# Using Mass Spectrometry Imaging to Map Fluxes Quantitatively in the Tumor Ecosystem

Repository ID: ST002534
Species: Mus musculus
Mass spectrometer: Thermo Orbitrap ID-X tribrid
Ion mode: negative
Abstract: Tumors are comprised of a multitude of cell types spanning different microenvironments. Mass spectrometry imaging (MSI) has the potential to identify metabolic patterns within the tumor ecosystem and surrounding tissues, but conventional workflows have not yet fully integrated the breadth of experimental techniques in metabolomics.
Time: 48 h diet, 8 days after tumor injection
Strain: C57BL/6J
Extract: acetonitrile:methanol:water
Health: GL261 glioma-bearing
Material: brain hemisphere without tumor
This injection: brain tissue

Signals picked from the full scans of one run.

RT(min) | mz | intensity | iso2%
4.18 | 174.957 | 4.9e3 | -
4.18 | 127.897 | 4.5e3 | -
4.18 | 271.081 | 3.8e3 | -
4.18 | 199.805 | 3.5e3 | -
4.18 | 111.008 | 3.3e3 | -
4.18 | 136.893 | 3.2e3 | -
4.18 | 311.077 | 2.6e3 | -
4.18 | 330.049 | 2.1e3 | -
4.18 | 397.080 | 2.1e3 | -
4.18 | 829.393 | 1.9e3 | -
4.18 | 288.909 | 1.8e3 | -
4.18 | 153.868 | 1.8e3 | -
4.21 | 126.905 | 2.6e4 | -
4.21 | 226.991 | 2.4e4 | 27
4.21 | 267.067 | 2.0e4 | -
4.21 | 190.036 | 9.9e3 | -
4.21 | 272.084 | 9.7e3 | -
4.21 | 614.288 | 9.0e3 | -
4.21 | 119.035 | 8.7e3 | -
4.21 | 176.067 | 7.9e3 | -
4.21 | 614.533 | 7.7e3 | -
4.21 | 226.989 | 7.0e3 | -
4.21 | 177.070 | 6.6e3 | -
4.21 | 187.097 | 5.6e3 | -
4.21 | 78.967 | 5.3e3 | -
4.21 | 208.983 | 5.1e3 | -
4.21 | 102.056 | 4.8e3 | -
4.21 | 232.033 | 3.3e3 | -
4.21 | 87.003 | 3.1e3 | -
4.21 | 288.778 | 3.0e3 | -
4.21 | 309.061 | 2.8e3 | -
4.21 | 226.009 | 2.6e3 | -
4.21 | 171.103 | 2.0e3 | -
4.24 | 111.009 | 2.7e4 | -
4.24 | 235.014 | 2.5e4 | -
4.24 | 208.935 | 2.3e4 | -
4.24 | 135.895 | 2.2e4 | -
4.24 | 71.014 | 1.3e4 | -
4.24 | 232.013 | 1.2e4 | -
4.24 | 138.040 | 1.1e4 | -
4.24 | 132.900 | 1.0e4 | -
4.24 | 87.009 | 8.8e3 | -
4.24 | 210.932 | 8.6e3 | -
4.24 | 178.073 | 8.3e3 | -
4.24 | 197.808 | 6.6e3 | -
4.24 | 75.009 | 5.9e3 | -
4.24 | 286.912 | 4.4e3 | -
4.24 | 215.006 | 4.3e3 | -
4.24 | 124.988 | 4.3e3 | -
4.24 | 132.030 | 3.7e3 | -
4.24 | 245.007 | 3.6e3 | -
4.24 | 103.022 | 3.5e3 | -
4.24 | 234.010 | 3.4e3 | -
4.24 | 230.998 | 3.2e3 | -
4.24 | 93.019 | 3.1e3 | -
4.24 | 248.054 | 3.0e3 | -
4.24 | 621.543 | 2.7e3 | -
4.24 | 226.987 | 2.6e3 | -
4.24 | 96.993 | 1.9e3 | -
4.24 | 161.009 | 1.9e3 | -
4.27 | 132.868 | 3.0e4 | -
4.27 | 123.902 | 2.9e4 | -
4.27 | 230.006 | 2.2e4 | -
4.27 | 98.967 | 1.9e4 | -
4.27 | 134.865 | 1.3e4 | -
4.27 | 231.010 | 1.0e4 | -
4.27 | 246.057 | 8.8e3 | -
4.27 | 145.014 | 8.5e3 | -
4.27 | 232.004 | 7.5e3 | -
4.27 | 136.863 | 7.2e3 | -
4.27 | 196.065 | 7.1e3 | -
4.27 | 179.056 | 6.7e3 | -
4.27 | 195.811 | 5.5e3 | -
4.27 | 179.029 | 5.0e3 | -
4.27 | 83.014 | 4.7e3 | -
4.27 | 312.908 | 4.3e3 | -
4.27 | 327.057 | 3.8e3 | -
4.27 | 148.015 | 3.8e3 | -
4.27 | 163.061 | 3.6e3 | -
4.27 | 177.040 | 3.3e3 | -
4.27 | 328.060 | 3.3e3 | -
4.27 | 130.957 | 2.9e3 | -
4.27 | 330.068 | 2.6e3 | -
4.27 | 314.906 | 2.5e3 | -
4.27 | 330.919 | 2.3e3 | -
4.27 | 138.890 | 2.1e3 | -
4.27 | 316.981 | 1.9e3 | -
4.30 | 136.033 | 3.1e4 | -
4.30 | 138.040 | 3.0e4 | -
4.30 | 139.042 | 2.0e4 | -
4.30 | 92.928 | 1.8e4 | -
4.30 | 137.037 | 1.3e4 | -
4.30 | 94.925 | 1.1e4 | -
4.30 | 331.070 | 1.0e4 | -
4.30 | 173.007 | 6.6e3 | -
4.30 | 96.969 | 5.8e3 | -
4.30 | 99.008 | 5.2e3 | -
4.30 | 163.025 | 5.0e3 | -
4.30 | 167.837 | 4.5e3 | -
4.30 | 169.834 | 3.6e3 | -
4.30 | 143.071 | 3.4e3 | -
4.30 | 320.994 | 3.3e3 | -
4.30 | 243.017 | 3.3e3 | -
4.30 | 132.866 | 2.9e3 | -
4.30 | 152.046 | 2.4e3 | -
4.30 | 93.009 | 2.3e3 | -
4.30 | 171.832 | 2.2e3 | -
4.30 | 96.922 | 2.1e3 | -
4.30 | 187.025 | 1.9e3 | -
4.30 | 193.072 | 1.8e3 | -
4.33 | 179.056 | 3.0e4 | -
4.33 | 163.061 | 1.3e4 | -
4.33 | 187.061 | 9.9e3 | -
4.33 | 172.001 | 2.2e3 | -
4.33 | 205.083 | 2.0e3 | -
4.36 | 147.030 | 3.3e4 | -
4.36 | 181.029 | 8.4e3 | -
4.36 | 75.009 | 6.4e3 | -
4.36 | 102.020 | 6.4e3 | -
4.36 | 199.038 | 6.1e3 | -
4.36 | 88.040 | 5.3e3 | -
4.36 | 80.965 | 3.7e3 | -
4.36 | 192.023 | 3.2e3 | -
4.36 | 215.033 | 2.4e3 | -
4.36 | 116.025 | 2.3e3 | -
4.40 | 134.036 | 7.6e3 | -
4.40 | 209.067 | 3.3e3 | -
4.40 | 305.081 | 2.3e3 | -
4.40 | 169.081 | 2.2e3 | -
4.40 | 100.012 | 2.0e3 | -
4.43 | 194.906 | 3.3e4 | -
4.43 | 172.958 | 3.2e4 | -
4.43 | 96.977 | 2.2e4 | -
4.43 | 91.031 | 1.8e4 | -
4.43 | 181.029 | 1.7e4 | 14
4.43 | 71.014 | 1.1e4 | -
4.43 | 195.906 | 4.6e3 | -
4.43 | 371.083 | 3.8e3 | -
4.43 | 614.283 | 3.3e3 | -
4.43 | 168.050 | 2.9e3 | -
4.43 | 211.039 | 2.5e3 | -
4.43 | 257.026 | 2.4e3 | -
4.43 | 189.040 | 2.2e3 | -
4.43 | 819.386 | 2.2e3 | -
4.43 | 88.004 | 2.1e3 | -
4.43 | 347.025 | 2.0e3 | -
4.43 | 273.883 | 2.0e3 | -
4.43 | 79.957 | 2.0e3 | -
4.43 | 621.547 | 1.9e3 | -
4.43 | 255.228 | 1.8e3 | -
4.46 | 87.009 | 1.4e4 | -
4.46 | 148.042 | 1.3e4 | -
4.46 | 236.005 | 1.1e4 | -
4.46 | 260.036 | 7.8e3 | -
4.46 | 383.047 | 6.4e3 | -
4.46 | 191.017 | 5.2e3 | -
4.46 | 401.057 | 4.9e3 | -
4.46 | 96.985 | 4.8e3 | -
4.46 | 322.009 | 4.4e3 | -
4.46 | 100.986 | 4.3e3 | -
4.46 | 95.979 | 4.2e3 | -
4.46 | 170.997 | 3.5e3 | -
4.46 | 365.036 | 3.0e3 | -
4.46 | 283.030 | 2.8e3 | -
4.46 | 253.031 | 2.5e3 | -
4.46 | 340.071 | 2.4e3 | -
4.46 | 133.014 | 2.3e3 | -
4.46 | 194.991 | 1.8e3 | -
4.49 | 603.782 | 5.7e3 | -
4.49 | 93.019 | 3.8e3 | -
4.49 | 361.007 | 3.0e3 | -
4.49 | 203.080 | 2.7e3 | -
4.49 | 254.009 | 2.6e3 | -
4.49 | 162.982 | 2.3e3 | -
4.49 | 192.911 | 2.0e3 | -
4.52 | 194.906 | 3.2e4 | -
4.52 | 222.098 | 8.2e3 | -
4.52 | 272.884 | 6.3e3 | -
4.52 | 604.034 | 5.7e3 | -
4.52 | 805.378 | 3.8e3 | -
4.52 | 169.098 | 3.7e3 | -
4.52 | 709.020 | 2.9e3 | -
4.52 | 390.981 | 2.4e3 | -
4.52 | 604.532 | 2.3e3 | -
4.52 | 610.792 | 2.0e3 | -
4.55 | 75.962 | 1.6e4 | -
4.55 | 88.040 | 6.4e3 | -
4.55 | 257.083 | 4.7e3 | -
4.55 | 130.023 | 4.5e3 | -
4.55 | 255.076 | 4.3e3 | -
4.55 | 256.080 | 4.2e3 | -
4.55 | 254.073 | 2.1e3 | -
4.55 | 611.042 | 1.8e3 | -
4.59 | 165.040 | 8.1e3 | -
4.59 | 112.988 | 7.1e3 | -
4.59 | 194.940 | 5.8e3 | -
4.59 | 99.020 | 3.8e3 | -
4.59 | 805.382 | 3.6e3 | -
4.59 | 74.025 | 2.9e3 | -
4.59 | 207.051 | 2.1e3 | -
